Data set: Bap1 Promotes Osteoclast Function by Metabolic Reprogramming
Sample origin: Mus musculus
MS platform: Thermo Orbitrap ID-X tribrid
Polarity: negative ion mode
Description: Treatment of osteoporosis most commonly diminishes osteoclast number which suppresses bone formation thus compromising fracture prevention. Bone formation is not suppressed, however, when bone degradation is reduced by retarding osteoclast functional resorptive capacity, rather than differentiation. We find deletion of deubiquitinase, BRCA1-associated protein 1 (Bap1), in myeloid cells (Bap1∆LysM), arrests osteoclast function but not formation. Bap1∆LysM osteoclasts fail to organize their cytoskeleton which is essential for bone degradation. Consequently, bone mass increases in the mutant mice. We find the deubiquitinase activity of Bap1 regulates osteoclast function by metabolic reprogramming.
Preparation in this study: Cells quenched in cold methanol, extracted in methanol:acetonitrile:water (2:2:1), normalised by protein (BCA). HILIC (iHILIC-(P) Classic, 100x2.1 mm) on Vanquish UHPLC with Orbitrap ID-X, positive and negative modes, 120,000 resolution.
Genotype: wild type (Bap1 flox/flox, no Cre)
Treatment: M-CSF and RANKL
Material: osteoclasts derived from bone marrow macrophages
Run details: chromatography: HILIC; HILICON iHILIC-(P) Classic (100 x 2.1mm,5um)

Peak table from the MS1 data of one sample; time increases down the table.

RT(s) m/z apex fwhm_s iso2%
122 287.136 3.5e3 24 -
122 99.009 3.1e3 28 -
122 301.217 3.0e3 30 -
122 322.108 2.8e3 23 -
122 191.020 2.7e3 12 -
123 111.020 2.8e4 10 -
123 99.045 8.9e3 16 -
123 215.023 7.4e3 17 -
123 98.967 3.4e3 55 -
123 546.231 2.5e3 14 -
123 174.957 2.4e3 31 -
125 290.136 1.1e4 24 -
125 462.198 8.9e3 16 -
125 250.095 8.2e3 12 -
125 258.110 5.0e3 21 -
125 369.178 4.5e3 16 -
125 444.209 4.4e3 17 -
125 581.760 4.3e3 19 -
125 411.200 3.9e3 38 -
125 384.189 3.5e3 28 -
125 138.031 3.5e3 45 -
125 151.040 2.9e3 14 -
125 142.041 2.9e3 43 -
125 199.098 2.7e3 21 -
125 164.035 2.6e3 49 -
125 339.199 2.6e3 24 -
125 338.136 2.5e3 23 -
125 447.953 2.3e3 9 -
125 203.067 1.8e3 12 -
125 291.145 1.7e3 19 -
125 141.031 1.6e3 18 -
125 126.987 1.6e3 18 -
127 124.991 3.5e4 9 -
127 95.980 3.2e4 16 -
127 122.976 9.6e3 55 -
127 93.035 4.5e3 40 -
127 411.687 4.4e3 12 -
128 189.077 2.8e3 38 -
128 559.247 2.6e3 12 -
128 205.072 1.7e3 23 -
130 136.007 2.4e4 21 -
130 247.094 6.5e3 23 -
130 257.078 6.1e3 16 -
130 198.954 5.7e3 40 -
130 241.108 3.1e3 49 -
130 177.077 2.4e3 16 -
130 315.131 2.4e3 18 -
130 97.030 2.1e3 19 -
130 153.092 1.8e3 16 -
130 100.004 1.6e3 12 -
132 128.038 1.2e4 14 -
132 119.035 1.2e4 24 -
132 272.125 8.6e3 19 -
132 128.039 7.5e3 23 -
132 129.032 5.9e3 21 -
132 150.017 4.9e3 18 -
132 279.060 3.4e3 14 -
132 230.024 2.1e3 11 -
132 213.113 1.6e3 12 -
132 196.028 1.5e3 12 -
134 230.115 3.2e4 21 -
134 171.066 2.1e4 14 -
134 74.025 2.1e4 19 -
134 127.076 5.6e3 17 -
134 426.692 4.8e3 12 -
134 258.921 2.8e3 28 -
134 306.077 2.7e3 24 -
134 97.066 2.5e3 30 -
134 111.009 2.1e3 9 -
134 136.052 2.0e3 9 -
136 165.019 1.8e4 9 -
136 301.152 1.3e4 37 -
136 313.152 1.2e4 23 -
136 386.205 6.2e3 16 -
136 253.050 3.7e3 14 -
136 368.146 3.6e3 19 -
136 327.997 3.5e3 11 -
136 294.029 3.5e3 11 -
136 276.932 3.5e3 50 -
136 339.123 2.9e3 19 -
136 112.999 2.9e3 19 -
136 391.184 2.7e3 18 -
136 125.024 2.5e3 21 -
136 502.232 2.4e3 26 -
136 277.129 2.4e3 11 -
136 245.093 2.3e3 16 -
137 91.030 3.7e4 36 -
137 331.162 2.3e4 37 -
137 267.099 2.0e4 16 -
137 462.201 1.7e4 18 -
137 194.906 1.6e4 16 -
137 391.162 1.3e4 16 -
137 444.210 8.9e3 29 -
137 144.030 6.6e3 21 -
137 414.200 6.4e3 22 -
137 176.002 6.1e3 12 -
137 227.961 5.6e3 19 -
137 182.013 4.8e3 19 -
137 274.105 4.7e3 21 -
137 328.045 4.1e3 17 -
137 215.104 3.9e3 26 -
137 283.062 3.6e3 11 -
137 302.001 3.5e3 9 -
137 248.080 3.4e3 33 -
137 128.040 3.0e3 12 -
137 149.047 2.8e3 45 -
137 133.052 2.7e3 11 -
137 342.096 2.3e3 7 -
137 416.216 2.0e3 19 -
137 366.130 1.6e3 12 -
139 189.040 1.4e4 16 -
139 154.947 1.2e4 49 -
139 135.050 1.1e4 14 -
139 353.183 9.7e3 23 -
139 454.231 7.0e3 17 -
139 249.063 3.2e3 12 -
139 209.041 2.9e3 9 -
139 511.253 2.8e3 21 -
139 185.118 2.4e3 31 -
139 187.061 2.2e3 11 -
139 231.087 2.1e3 23 -
139 499.255 2.1e3 12 -
139 118.030 2.1e3 23 -
139 103.015 1.9e3 19 -
139 340.163 1.7e3 11 -
141 75.009 4.0e4 19 -
141 83.025 3.8e4 36 -
141 93.009 2.6e4 26 -
141 175.018 1.6e4 14 -
141 101.024 1.5e4 19 -
141 467.225 1.4e4 34 -
141 255.089 6.8e3 17 -
141 297.244 3.6e3 12 -
141 383.194 3.5e3 59 -
141 363.134 3.4e3 36 -
141 126.020 3.0e3 28 -
141 186.113 2.6e3 14 -
141 111.045 2.4e3 18 -
141 297.153 2.0e3 9 -
141 358.173 2.0e3 12 -
143 256.131 2.8e4 19 -
143 96.977 2.0e4 33 -
143 244.094 7.2e3 10 -
143 173.057 2.5e3 26 -
144 140.919 5.5e3 19 -
144 169.850 5.3e3 12 -
144 157.050 4.2e3 54 -
144 225.055 4.0e3 24 -
146 346.016 1.7e4 15 -
146 348.013 1.6e4 17 -
146 304.063 7.8e3 12 -
146 142.917 6.1e3 20 -
146 134.066 4.5e3 10 -
146 315.083 3.7e3 17 -
146 468.229 3.0e3 36 -
146 417.116 2.9e3 7 -
146 485.238 2.7e3 24 -
148 78.919 4.0e4 19 -
148 329.085 1.7e4 24 -
148 137.986 8.9e3 22 -
148 540.173 7.2e3 17 -
148 477.175 4.3e3 19 -
148 116.930 3.5e3 19 -
148 106.029 3.4e3 12 -
148 133.052 2.9e3 10 -
149 307.113 2.8e4 10 -
149 134.054 1.9e4 17 -
149 102.020 1.8e4 45 -
149 134.057 1.4e4 17 -
149 134.039 1.3e4 14 -
149 134.035 1.2e4 10 -
149 134.084 8.7e3 8 -
149 396.137 8.5e3 10 -
149 267.087 8.5e3 17 -
149 523.230 8.1e3 14 -
149 542.173 6.9e3 19 -
149 310.092 5.9e3 14 -
149 504.183 5.5e3 15 -
149 134.513 5.4e3 15 -
149 313.091 4.4e3 17 -
149 80.918 3.9e3 12 -
149 426.174 3.4e3 17 -
149 413.144 3.4e3 24 -
149 638.165 2.6e3 15 -
149 209.024 2.4e3 19 -
151 173.496 2.2e4 22 -
151 555.163 9.3e3 15 -
151 117.020 8.2e3 14 -
151 477.180 6.3e3 19 -
151 504.188 5.5e3 17 -
151 401.144 5.1e3 12 -
151 133.583 4.6e3 15 -
151 533.213 4.4e3 12 -
151 332.061 3.9e3 19 -
151 118.927 2.7e3 63 -
151 289.076 2.4e3 12 -
153 134.052 3.9e4 17 -
153 134.053 2.6e4 15 -
153 114.020 1.6e4 20 -
153 346.016 1.3e4 14 -
153 555.171 1.0e4 19 -
153 331.077 5.8e3 20 -
153 326.056 5.2e3 17 -
153 84.009 4.8e3 22 -
153 266.100 4.0e3 15 -
153 130.041 3.2e3 43 -
153 77.970 3.0e3 19 -
153 404.034 3.0e3 14 -
154 541.176 3.9e4 19 -
154 134.055 1.3e4 14 -
154 637.154 7.1e3 8 -
154 366.015 6.0e3 20 -
154 133.039 4.9e3 14 -
154 327.107 3.7e3 24 -
156 91.040 3.0e4 15 -
156 541.169 2.4e4 24 -
156 288.072 1.6e4 26 -
156 540.179 1.4e4 19 -
156 328.116 7.4e3 15 -
156 197.043 6.1e3 14 -
156 135.971 5.6e3 63 -
156 523.224 5.2e3 12 -
156 293.101 4.9e3 26 -
156 300.040 3.5e3 14 -
156 272.126 3.5e3 12 -
156 108.033 3.5e3 19 -
156 88.988 2.5e3 12 -
158 637.163 1.1e4 17 -
158 134.055 8.0e3 14 -
158 195.045 7.4e3 29 -
158 444.212 6.5e3 20 -
158 86.025 3.8e3 23 -
158 511.253 3.0e3 26 -
158 257.134 2.2e3 26 -
160 448.040 8.5e3 9 -
160 219.099 6.0e3 29 -
160 93.019 3.7e3 78 -
161 448.043 5.4e3 10 -
161 497.237 4.3e3 16 -
161 81.046 3.8e3 101 -
161 144.975 3.6e3 21 -
163 99.020 2.1e4 107 -
163 105.019 1.4e4 7 -
163 510.157 1.0e4 9 -
163 117.929 9.4e3 33 -
163 518.142 8.6e3 9 -
163 342.097 2.1e3 12 -
163 270.102 1.8e3 14 -
163 388.183 1.8e3 10 -
163 228.205 1.5e3 16 -
165 306.058 3.6e4 9 -
165 159.077 2.8e4 36 -
165 286.068 2.7e4 14 -
165 487.131 1.9e4 10 -
165 74.025 1.9e4 47 -
165 322.988 1.8e4 19 -
165 510.161 1.6e4 9 -
165 324.986 1.6e4 19 -
165 518.148 1.2e4 10 -
165 372.105 1.2e4 7 -
165 286.141 5.9e3 40 -
165 495.116 5.4e3 10 -
165 425.013 4.7e3 12 -
165 396.072 4.3e3 14 -
165 433.158 4.0e3 12 -
165 244.060 3.9e3 14 -
165 454.151 3.8e3 10 -
165 205.160 3.6e3 60 -
165 282.252 2.9e3 21 -
165 108.046 2.8e3 35 -
165 111.056 2.5e3 65 -
166 110.025 3.7e4 16 49
166 93.010 2.9e4 10 -
166 152.035 9.0e3 19 -
166 495.120 8.9e3 11 -
166 265.044 7.8e3 9 -
166 82.030 7.2e3 30 -
166 243.055 5.4e3 11 -
166 112.017 3.8e3 9 -
166 103.004 2.5e3 23 -
166 297.153 2.5e3 49 -
166 83.026 1.8e3 30 -
168 122.025 7.5e3 30 -
168 111.022 6.8e3 10 -
168 94.030 6.5e3 19 -
168 494.122 2.6e3 11 -
168 125.097 1.6e3 11 -
170 135.895 1.7e4 5 -
170 303.083 1.6e4 16 -
170 98.967 1.4e4 9 -
170 99.926 1.3e4 49 -
170 200.056 1.2e4 16 -
170 115.051 9.2e3 68 -
170 140.035 7.8e3 18 -
170 289.068 5.5e3 12 -
170 301.021 4.8e3 9 -
170 153.030 3.4e3 37 -
170 245.078 3.1e3 11 -
170 103.015 2.8e3 28 -
170 111.045 2.6e3 39 -
170 165.067 2.4e3 9 -
170 255.197 1.8e3 16 -
170 69.760 1.8e3 14 -
170 325.990 1.5e3 9 -
172 279.048 6.3e3 18 -
172 141.021 3.9e3 14 -
172 323.992 2.6e3 14 -
172 155.108 1.7e3 12 -
172 69.760 1.6e3 12 -
173 116.934 1.9e4 74 -
173 467.228 1.2e4 31 -
173 303.069 1.1e4 30 -
173 342.567 4.6e3 21 -
173 305.067 4.1e3 30 -
173 280.036 3.7e3 16 -
173 168.050 3.7e3 33 -
173 390.115 3.7e3 19 -
173 519.222 3.4e3 17 -
173 248.080 3.3e3 39 -
173 134.892 2.6e3 7 -
173 129.092 2.2e3 28 -
173 281.054 2.1e3 9 -
173 150.888 1.9e3 43 -
173 151.041 1.6e3 11 -
173 167.046 1.5e3 16 -
175 114.936 4.1e4 43 -
175 208.935 2.4e4 7 -
175 96.977 2.0e4 39 -
175 137.892 1.3e4 44 -
175 132.868 1.3e4 11 -
175 130.957 1.0e4 7 -
175 170.024 1.0e4 23 -
175 383.013 6.1e3 16 -
175 135.031 3.4e3 11 -
175 127.897 3.2e3 62 -
175 595.145 2.5e3 23 -
175 265.148 2.3e3 35 -
175 77.970 2.2e3 16 -
175 237.092 1.7e3 23 -
175 339.200 1.6e3 30 -
177 169.834 5.7e3 27 -
177 130.041 3.5e3 28 -
177 136.863 3.2e3 12 -
177 172.021 3.0e3 23 -
177 138.890 2.9e3 46 -
177 87.004 2.5e3 51 -
177 190.091 2.3e3 25 -
177 213.113 2.2e3 18 -
177 171.832 2.2e3 18 -
177 101.036 2.0e3 51 -
177 213.077 1.9e3 16 -
179 193.072 1.1e4 16 -
179 167.837 6.3e3 23 -
179 519.221 4.8e3 18 -
179 135.066 3.9e3 12 -
179 303.233 3.3e3 44 -
181 304.063 3.7e4 30 -
181 132.900 1.8e4 41 -
181 229.049 1.7e4 18 -
181 467.227 1.3e4 35 -
181 231.046 5.8e3 16 -
181 185.082 4.7e3 89 -
181 141.020 4.5e3 11 -
181 96.960 3.3e3 55 -
181 336.898 3.3e3 39 -
181 213.186 2.8e3 60 -
181 336.327 2.2e3 30 -
181 272.883 1.9e3 21 -
181 90.028 1.8e3 16 -
181 141.067 1.7e3 16 -
182 135.895 3.8e4 27 -
182 189.088 3.1e4 28 -
182 92.928 2.3e4 14 -
182 130.931 2.0e4 9 -
182 145.062 7.0e3 28 -
182 187.072 5.6e3 28 -
182 279.046 4.1e3 18 -
182 143.108 3.8e3 77 -
182 185.118 2.7e3 51 -
182 97.066 2.2e3 56 -
182 309.129 2.2e3 44 -
182 192.911 1.9e3 20 -
182 182.022 1.8e3 18 -
184 194.906 2.8e4 34 -
184 314.905 8.2e3 23 -
184 621.319 7.8e3 18 -
184 585.343 6.3e3 11 -
184 195.906 4.5e3 28 -
184 166.051 3.6e3 79 -
184 187.061 2.7e3 56 -
184 161.082 2.4e3 41 -
184 241.108 2.4e3 46 -
184 199.061 2.1e3 23 -
184 406.040 2.1e3 28 -
184 388.183 1.5e3 9 -
186 153.007 3.3e3 12 -
186 627.825 2.3e3 12 -
186 115.076 2.2e3 61 -
186 156.005 1.9e3 25 -
188 114.936 3.9e4 18 -
